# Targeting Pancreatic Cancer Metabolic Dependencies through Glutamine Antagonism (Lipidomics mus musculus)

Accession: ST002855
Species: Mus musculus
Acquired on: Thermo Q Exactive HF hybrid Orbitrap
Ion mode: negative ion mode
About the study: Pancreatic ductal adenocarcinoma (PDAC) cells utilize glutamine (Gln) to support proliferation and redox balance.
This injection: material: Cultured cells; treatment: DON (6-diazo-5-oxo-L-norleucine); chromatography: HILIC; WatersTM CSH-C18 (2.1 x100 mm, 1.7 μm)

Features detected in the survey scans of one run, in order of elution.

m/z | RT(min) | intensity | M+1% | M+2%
865.592 | 13.28 | 9.8e3 | - | -
812.546 | 13.30 | 2.8e4 | 49 | -
804.472 | 13.30 | 2.8e4 | - | -
754.544 | 13.30 | 2.3e4 | - | -
814.501 | 13.30 | 2.2e4 | - | -
796.598 | 13.30 | 1.6e4 | - | -
737.582 | 13.30 | 1.4e4 | - | -
911.524 | 13.30 | 1.2e4 | - | -
686.513 | 13.30 | 7.1e3 | - | -
964.586 | 13.30 | 6.2e3 | - | -
828.576 | 13.33 | 4.7e4 | 44 | -
726.521 | 13.33 | 4.5e4 | 42 | -
810.566 | 13.33 | 4.4e4 | - | -
924.595 | 13.33 | 3.3e4 | 49 | -
831.491 | 13.33 | 3.2e4 | 65 | -
906.584 | 13.33 | 2.7e4 | - | -
900.555 | 13.33 | 2.7e4 | 52 | -
736.529 | 13.33 | 2.3e4 | 56 | -
892.568 | 13.33 | 1.9e4 | - | -
827.556 | 13.33 | 1.6e4 | - | -
808.525 | 13.33 | 1.6e4 | 37 | -
676.528 | 13.33 | 1.5e4 | - | -
914.572 | 13.33 | 1.4e4 | 50 | -
800.539 | 13.33 | 1.3e4 | - | -
911.582 | 13.33 | 1.2e4 | - | -
909.559 | 13.33 | 1.0e4 | - | -
988.588 | 13.33 | 8.2e3 | - | -
378.153 | 13.33 | 8.0e3 | - | -
908.556 | 13.33 | 6.9e3 | - | -
351.221 | 13.33 | 6.8e3 | - | -
477.343 | 13.33 | 6.5e3 | - | -
886.579 | 13.35 | 5.1e4 | 57 | -
872.563 | 13.35 | 4.0e4 | 33 | -
807.551 | 13.35 | 3.6e4 | 39 | -
780.532 | 13.35 | 3.0e4 | - | -
954.566 | 13.35 | 1.7e4 | - | -
862.534 | 13.35 | 1.2e4 | - | -
820.607 | 13.35 | 9.2e3 | - | -
782.529 | 13.35 | 7.5e3 | - | -
1013.556 | 13.37 | 3.6e4 | 59 | -
1021.554 | 13.37 | 2.4e4 | 60 | -
1109.575 | 13.37 | 2.2e4 | 59 | -
1095.559 | 13.37 | 2.1e4 | 46 | -
983.515 | 13.37 | 2.1e4 | 40 | -
968.582 | 13.37 | 9.6e3 | 56 | -
451.285 | 13.37 | 8.9e3 | - | -
826.554 | 13.37 | 8.8e3 | - | -
448.273 | 13.37 | 7.6e3 | - | -
696.498 | 13.39 | 5.4e4 | 35 | -
931.553 | 13.39 | 4.0e4 | 59 | -
1003.527 | 13.39 | 2.2e4 | 55 | -
836.581 | 13.39 | 2.2e4 | 47 | -
1030.547 | 13.39 | 2.0e4 | 68 | -
1006.502 | 13.39 | 1.5e4 | - | -
853.572 | 13.39 | 1.0e4 | - | -
789.584 | 13.39 | 1.0e4 | - | -
553.875 | 13.39 | 7.3e3 | - | -
583.246 | 13.39 | 6.0e3 | - | -
873.586 | 13.42 | 3.8e4 | 53 | 19
932.600 | 13.42 | 1.4e4 | 64 | -
798.565 | 13.42 | 1.1e4 | - | -
918.585 | 13.42 | 9.5e3 | - | -
407.187 | 13.42 | 9.1e3 | - | -
450.245 | 13.42 | 8.3e3 | - | -
857.506 | 13.44 | 1.2e4 | - | -
830.488 | 13.44 | 9.2e3 | - | -
994.559 | 13.44 | 9.0e3 | - | -
375.985 | 13.44 | 7.5e3 | - | -
569.229 | 13.44 | 7.3e3 | - | -
840.516 | 13.44 | 6.7e3 | - | -
596.526 | 13.46 | 6.4e4 | 40 | -
572.481 | 13.46 | 5.6e4 | 47 | 29
854.592 | 13.46 | 5.2e4 | 61 | -
854.532 | 13.46 | 3.1e4 | 52 | -
950.610 | 13.46 | 1.7e4 | 76 | -
835.570 | 13.46 | 1.2e4 | - | -
741.527 | 13.48 | 6.2e4 | 24 | -
926.572 | 13.48 | 4.9e4 | 51 | -
912.595 | 13.48 | 4.6e4 | - | -
876.613 | 13.48 | 3.5e4 | - | -
898.579 | 13.48 | 2.4e4 | - | -
912.556 | 13.48 | 2.1e4 | - | -
806.547 | 13.48 | 1.9e4 | - | -
814.527 | 13.48 | 1.6e4 | - | -
536.504 | 13.48 | 1.3e4 | - | -
776.191 | 13.48 | 1.1e4 | - | -
823.530 | 13.48 | 1.0e4 | - | -
702.544 | 13.50 | 5.4e4 | 37 | -
413.143 | 13.50 | 5.2e4 | - | -
760.550 | 13.50 | 4.5e4 | - | -
861.559 | 13.50 | 4.2e4 | - | -
834.540 | 13.50 | 4.2e4 | 56 | -
878.514 | 13.50 | 3.6e4 | - | -
940.587 | 13.50 | 3.2e4 | 80 | -
934.571 | 13.50 | 1.8e4 | 71 | -
755.536 | 13.50 | 1.8e4 | - | -
1000.831 | 13.50 | 1.8e4 | - | -
880.608 | 13.50 | 1.8e4 | - | -
857.572 | 13.50 | 1.6e4 | - | -
1008.575 | 13.50 | 1.4e4 | 57 | -
847.544 | 13.50 | 1.2e4 | - | -
842.554 | 13.50 | 1.1e4 | - | -
973.804 | 13.50 | 1.1e4 | - | -
521.082 | 13.50 | 9.9e3 | - | -
864.535 | 13.50 | 9.4e3 | - | -
374.044 | 13.50 | 7.9e3 | - | -
895.504 | 13.53 | 6.4e4 | 46 | -
868.485 | 13.53 | 6.2e4 | 48 | -
886.513 | 13.53 | 6.0e4 | 61 | -
974.533 | 13.53 | 4.0e4 | - | -
411.141 | 13.53 | 3.1e4 | 27 | -
960.517 | 13.53 | 2.9e4 | - | -
906.516 | 13.53 | 1.9e4 | - | -
776.967 | 13.53 | 1.5e4 | - | -
739.443 | 13.53 | 1.5e4 | - | -
539.337 | 13.53 | 1.4e4 | - | -
916.544 | 13.53 | 1.3e4 | - | -
786.502 | 13.53 | 1.1e4 | - | -
459.327 | 13.53 | 1.1e4 | - | -
351.083 | 13.53 | 8.7e3 | - | -
373.277 | 13.53 | 7.5e3 | - | -
367.129 | 13.53 | 7.0e3 | - | -
833.507 | 13.55 | 5.0e4 | - | -
724.530 | 13.55 | 4.1e4 | - | -
884.557 | 13.55 | 2.4e4 | - | -
892.589 | 13.55 | 2.2e4 | - | -
439.283 | 13.55 | 2.0e4 | - | -
823.617 | 13.55 | 1.5e4 | - | -
686.513 | 13.55 | 1.0e4 | - | -
616.353 | 13.55 | 6.9e3 | - | -
406.141 | 13.58 | 6.2e4 | - | -
714.508 | 13.58 | 4.7e4 | 63 | -
966.603 | 13.58 | 2.0e4 | - | -
786.565 | 13.58 | 1.5e4 | - | -
379.156 | 13.58 | 6.3e3 | - | -
351.145 | 13.58 | 6.0e3 | - | -
805.606 | 13.61 | 2.6e4 | - | -
657.486 | 13.61 | 1.1e4 | - | -
687.497 | 13.61 | 1.0e4 | - | -
395.194 | 13.61 | 8.6e3 | - | -
374.327 | 13.61 | 8.4e3 | - | -
401.143 | 13.61 | 7.7e3 | - | -
910.572 | 13.63 | 3.3e4 | 71 | -
633.487 | 13.63 | 2.7e4 | - | -
1002.604 | 13.63 | 2.6e4 | - | -
832.503 | 13.63 | 2.6e4 | - | -
937.592 | 13.63 | 2.5e4 | - | -
859.521 | 13.63 | 2.4e4 | 72 | -
1016.619 | 13.63 | 2.3e4 | 54 | -
837.543 | 13.63 | 1.7e4 | - | -
862.595 | 13.63 | 1.2e4 | - | -
798.566 | 13.63 | 1.2e4 | - | -
700.413 | 13.63 | 1.0e4 | - | -
414.147 | 13.63 | 9.9e3 | - | -
559.308 | 13.63 | 9.7e3 | - | -
405.267 | 13.63 | 7.7e3 | - | -
864.570 | 13.65 | 5.3e4 | - | -
792.576 | 13.65 | 3.8e4 | - | -
394.263 | 13.65 | 3.0e4 | - | -
832.599 | 13.65 | 2.9e4 | - | -
473.400 | 13.65 | 2.7e4 | - | -
939.555 | 13.65 | 1.6e4 | - | -
881.604 | 13.65 | 1.4e4 | - | -
820.642 | 13.65 | 9.7e3 | - | -
360.187 | 13.65 | 7.4e3 | - | -
754.501 | 13.67 | 6.6e4 | - | -
864.612 | 13.67 | 4.5e4 | 54 | -
960.631 | 13.67 | 3.4e4 | - | -
393.294 | 13.67 | 3.0e4 | - | -
509.352 | 13.67 | 2.4e4 | - | -
822.526 | 13.67 | 2.0e4 | - | -
946.616 | 13.67 | 1.6e4 | - | -
836.506 | 13.67 | 1.3e4 | - | -
696.427 | 13.67 | 1.3e4 | - | -
837.513 | 13.67 | 1.2e4 | - | -
423.226 | 13.67 | 8.3e3 | - | -
726.480 | 13.67 | 7.8e3 | - | -
790.500 | 13.70 | 5.6e4 | - | -
887.523 | 13.70 | 3.5e4 | - | -
754.532 | 13.70 | 3.3e4 | - | -
736.529 | 13.70 | 1.9e4 | - | -
972.801 | 13.70 | 1.9e4 | - | -
862.561 | 13.70 | 1.7e4 | - | -
865.449 | 13.70 | 1.7e4 | - | -
561.303 | 13.70 | 1.7e4 | - | -
681.508 | 13.70 | 1.5e4 | - | -
658.366 | 13.70 | 1.2e4 | - | -
506.147 | 13.70 | 1.1e4 | - | -
741.506 | 13.70 | 1.1e4 | - | -
795.595 | 13.70 | 1.1e4 | - | -
477.343 | 13.70 | 9.7e3 | - | -
650.368 | 13.70 | 9.6e3 | - | -
702.408 | 13.70 | 8.3e3 | - | -
796.511 | 13.70 | 6.8e3 | - | -
631.371 | 13.70 | 6.3e3 | - | -
760.529 | 13.72 | 2.6e4 | - | -
816.516 | 13.72 | 2.6e4 | - | -
413.222 | 13.72 | 1.9e4 | - | -
435.332 | 13.72 | 8.9e3 | - | -
657.586 | 13.72 | 8.3e3 | - | -
858.608 | 13.72 | 7.4e3 | - | -
435.341 | 13.72 | 7.0e3 | - | -
870.584 | 13.74 | 5.7e4 | 51 | 17
833.507 | 13.74 | 4.7e4 | 35 | -
774.566 | 13.74 | 4.3e4 | 47 | -
806.488 | 13.74 | 4.3e4 | - | -
836.542 | 13.74 | 3.2e4 | - | -
952.588 | 13.74 | 2.4e4 | 60 | -
633.343 | 13.74 | 2.2e4 | 55 | -
822.614 | 13.74 | 2.0e4 | - | -
381.166 | 13.74 | 1.9e4 | - | -
851.597 | 13.74 | 1.8e4 | - | -
913.540 | 13.74 | 1.6e4 | - | -
700.519 | 13.74 | 1.6e4 | - | -
487.226 | 13.74 | 1.6e4 | - | -
1053.588 | 13.74 | 1.4e4 | - | -
974.559 | 13.74 | 1.4e4 | - | -
747.430 | 13.74 | 1.2e4 | - | -
812.530 | 13.74 | 1.1e4 | - | -
789.476 | 13.74 | 1.0e4 | - | -
649.373 | 13.74 | 9.9e3 | - | -
405.977 | 13.74 | 6.9e3 | - | -
510.345 | 13.74 | 6.6e3 | - | -
894.622 | 13.76 | 6.0e4 | 62 | 18
685.518 | 13.76 | 4.1e4 | 42 | -
780.517 | 13.76 | 1.6e4 | - | -
553.875 | 13.76 | 1.5e4 | - | -
509.147 | 13.76 | 1.1e4 | - | -
915.510 | 13.76 | 7.7e3 | - | -
533.455 | 13.76 | 7.2e3 | - | -
481.330 | 13.78 | 6.3e4 | 33 | -
871.616 | 13.78 | 5.7e4 | - | -
775.597 | 13.78 | 5.7e4 | - | -
800.581 | 13.78 | 5.0e4 | - | -
419.239 | 13.78 | 3.6e4 | - | -
870.613 | 13.78 | 3.3e4 | - | -
501.242 | 13.78 | 1.8e4 | - | -
391.151 | 13.78 | 1.0e4 | - | -
393.171 | 13.78 | 8.7e3 | - | -
370.244 | 13.78 | 8.2e3 | - | -
759.490 | 13.81 | 3.1e4 | - | -
838.519 | 13.81 | 2.5e4 | - | -
896.601 | 13.81 | 2.2e4 | - | -
781.568 | 13.81 | 1.7e4 | - | -
466.302 | 13.81 | 1.6e4 | - | -
515.257 | 13.81 | 1.3e4 | - | -
943.564 | 13.81 | 1.0e4 | - | -
529.273 | 13.81 | 9.4e3 | - | -
877.581 | 13.83 | 6.4e4 | - | -
588.511 | 13.83 | 3.5e4 | - | -
367.150 | 13.83 | 8.9e3 | - | -
363.251 | 13.83 | 8.9e3 | - | -
782.532 | 13.85 | 5.8e4 | - | -
410.144 | 13.85 | 4.9e4 | - | -
417.322 | 13.85 | 4.4e4 | 20 | -
783.491 | 13.85 | 3.9e4 | - | -
352.255 | 13.85 | 1.9e4 | - | -
763.548 | 13.85 | 1.6e4 | - | -
537.364 | 13.85 | 1.5e4 | - | -
1042.840 | 13.88 | 4.8e4 | 82 | -
672.415 | 13.88 | 4.6e4 | 59 | -
1050.584 | 13.88 | 2.9e4 | - | -
630.368 | 13.88 | 2.4e4 | - | -
435.314 | 13.88 | 2.2e4 | - | -
985.573 | 13.88 | 1.9e4 | - | -
655.392 | 13.88 | 1.8e4 | - | -
561.486 | 13.88 | 1.8e4 | - | -
558.329 | 13.88 | 1.8e4 | - | -
879.525 | 13.88 | 1.8e4 | - | -
373.314 | 13.88 | 1.7e4 | - | -
862.535 | 13.88 | 1.6e4 | - | -
370.169 | 13.88 | 1.3e4 | - | -
494.359 | 13.88 | 1.1e4 | - | -
567.390 | 13.88 | 1.1e4 | - | -
505.578 | 13.88 | 1.0e4 | - | -
856.539 | 13.91 | 3.8e4 | - | -
916.570 | 13.91 | 3.6e4 | - | -
620.464 | 13.91 | 3.2e4 | - | -
373.045 | 13.91 | 2.8e4 | - | -
421.299 | 13.91 | 2.6e4 | - | -
659.402 | 13.91 | 1.9e4 | - | -
379.252 | 13.91 | 1.9e4 | - | -
357.283 | 13.91 | 1.8e4 | - | -
697.438 | 13.91 | 1.8e4 | - | -
614.391 | 13.91 | 1.7e4 | - | -
688.581 | 13.91 | 1.5e4 | - | -
579.412 | 13.91 | 1.5e4 | - | -
863.536 | 13.91 | 1.4e4 | - | -
479.265 | 13.91 | 1.3e4 | - | -
570.347 | 13.91 | 1.3e4 | - | -
477.343 | 13.91 | 1.1e4 | - | -
701.594 | 13.94 | 6.6e4 | 58 | -
352.213 | 13.94 | 5.8e4 | 30 | -
394.148 | 13.94 | 4.5e4 | - | -
564.344 | 13.94 | 3.8e4 | - | -
612.394 | 13.94 | 3.3e4 | - | -
484.213 | 13.94 | 2.7e4 | - | -
658.400 | 13.94 | 2.7e4 | - | -
684.433 | 13.94 | 2.5e4 | - | -
663.568 | 13.94 | 2.3e4 | - | -
447.064 | 13.94 | 2.1e4 | - | -
1124.844 | 13.94 | 1.8e4 | - | -
539.504 | 13.94 | 1.5e4 | - | -
686.431 | 13.94 | 1.2e4 | - | -
1002.597 | 13.97 | 6.2e4 | 50 | -
845.046 | 13.97 | 6.1e4 | - | -
1040.826 | 13.97 | 5.5e4 | 65 | -
403.306 | 13.97 | 5.2e4 | - | -
1068.858 | 13.97 | 4.2e4 | 96 | -
880.608 | 13.97 | 4.0e4 | - | -
980.582 | 13.97 | 3.1e4 | - | -
1076.601 | 13.97 | 3.1e4 | - | -
882.554 | 13.97 | 3.0e4 | - | -
641.445 | 13.97 | 3.0e4 | - | -
409.244 | 13.97 | 2.8e4 | - | -
609.473 | 13.97 | 2.6e4 | - | -
745.457 | 13.97 | 2.2e4 | - | -
1150.862 | 13.97 | 2.2e4 | - | -
730.439 | 13.97 | 2.0e4 | - | -
554.370 | 13.97 | 1.7e4 | - | -
806.627 | 13.97 | 1.4e4 | - | -
649.553 | 13.97 | 1.3e4 | - | -
872.600 | 13.99 | 5.8e4 | 65 | -
910.616 | 13.99 | 4.5e4 | - | -
875.602 | 13.99 | 4.3e4 | - | -
659.547 | 13.99 | 3.7e4 | - | -
463.346 | 13.99 | 3.5e4 | - | -
858.585 | 13.99 | 3.2e4 | - | -
905.540 | 13.99 | 2.7e4 | - | -
521.369 | 13.99 | 2.5e4 | - | -
787.505 | 13.99 | 2.1e4 | - | -
1062.584 | 13.99 | 2.1e4 | - | -
469.265 | 13.99 | 2.0e4 | - | -
775.548 | 13.99 | 2.0e4 | - | -
920.640 | 13.99 | 1.9e4 | - | -
897.601 | 13.99 | 1.9e4 | - | -
970.554 | 13.99 | 1.6e4 | - | -
932.560 | 13.99 | 1.3e4 | - | -
762.544 | 14.01 | 5.5e4 | 61 | -
729.625 | 14.01 | 4.9e4 | 67 | -
613.524 | 14.01 | 4.7e4 | - | -
446.357 | 14.01 | 2.9e4 | - | -
459.326 | 14.01 | 2.0e4 | - | -
405.303 | 14.01 | 1.6e4 | - | -
727.529 | 14.05 | 2.9e4 | - | -
648.371 | 14.05 | 2.5e4 | - | -
898.616 | 14.05 | 2.3e4 | - | -
633.343 | 14.05 | 2.0e4 | - | -
465.203 | 14.05 | 1.1e4 | - | -
515.257 | 14.07 | 1.5e4 | - | -
487.226 | 14.07 | 1.4e4 | - | -
450.245 | 14.07 | 1.3e4 | - | -
455.013 | 14.07 | 1.1e4 | - | -
420.242 | 14.07 | 9.0e3 | - | -
447.270 | 14.09 | 3.6e4 | - | -
441.253 | 14.09 | 2.2e4 | - | -
774.482 | 14.11 | 4.6e4 | - | -
880.530 | 14.11 | 4.5e4 | 31 | -
784.511 | 14.11 | 4.4e4 | - | -
779.519 | 14.11 | 3.0e4 | - | -
768.516 | 14.11 | 2.0e4 | - | -
873.631 | 14.11 | 1.8e4 | - | -
495.225 | 14.11 | 1.3e4 | - | -
800.581 | 14.11 | 1.1e4 | - | -
528.427 | 14.11 | 7.9e3 | - | -
484.330 | 14.11 | 7.7e3 | - | -
856.607 | 14.13 | 5.5e4 | - | -
622.541 | 14.13 | 5.3e4 | - | -
598.497 | 14.13 | 4.7e4 | - | -
867.660 | 14.13 | 2.6e4 | - | -
472.240 | 14.13 | 1.8e4 | - | -
904.666 | 14.13 | 1.8e4 | - | -
883.505 | 14.13 | 1.6e4 | - | -
765.564 | 14.13 | 1.5e4 | - | -
374.327 | 14.13 | 1.2e4 | - | -
621.473 | 14.13 | 9.8e3 | - | -
614.391 | 14.13 | 9.3e3 | - | -
858.611 | 14.13 | 7.4e3 | - | -
534.284 | 14.13 | 7.3e3 | - | -
405.977 | 14.13 | 7.2e3 | - | -
834.527 | 14.15 | 6.5e4 | - | -
675.390 | 14.15 | 5.9e4 | 37 | -
762.545 | 14.15 | 5.1e4 | - | -
830.539 | 14.15 | 3.6e4 | - | -
832.549 | 14.15 | 2.3e4 | - | -
924.529 | 14.15 | 2.1e4 | - | -
938.611 | 14.15 | 1.7e4 | - | -
586.327 | 14.15 | 1.6e4 | - | -
561.303 | 14.15 | 1.5e4 | - | -
709.530 | 14.15 | 1.3e4 | - | -
649.374 | 14.15 | 1.2e4 | - | -
582.401 | 14.15 | 1.1e4 | - | -
509.147 | 14.15 | 1.1e4 | - | -
505.173 | 14.15 | 8.2e3 | - | -
409.291 | 14.15 | 8.0e3 | - | -
367.274 | 14.15 | 7.2e3 | - | -
410.162 | 14.15 | 6.4e3 | - | -
473.210 | 14.15 | 6.0e3 | - | -
805.535 | 14.18 | 5.5e4 | - | -
892.530 | 14.18 | 4.3e4 | - | -
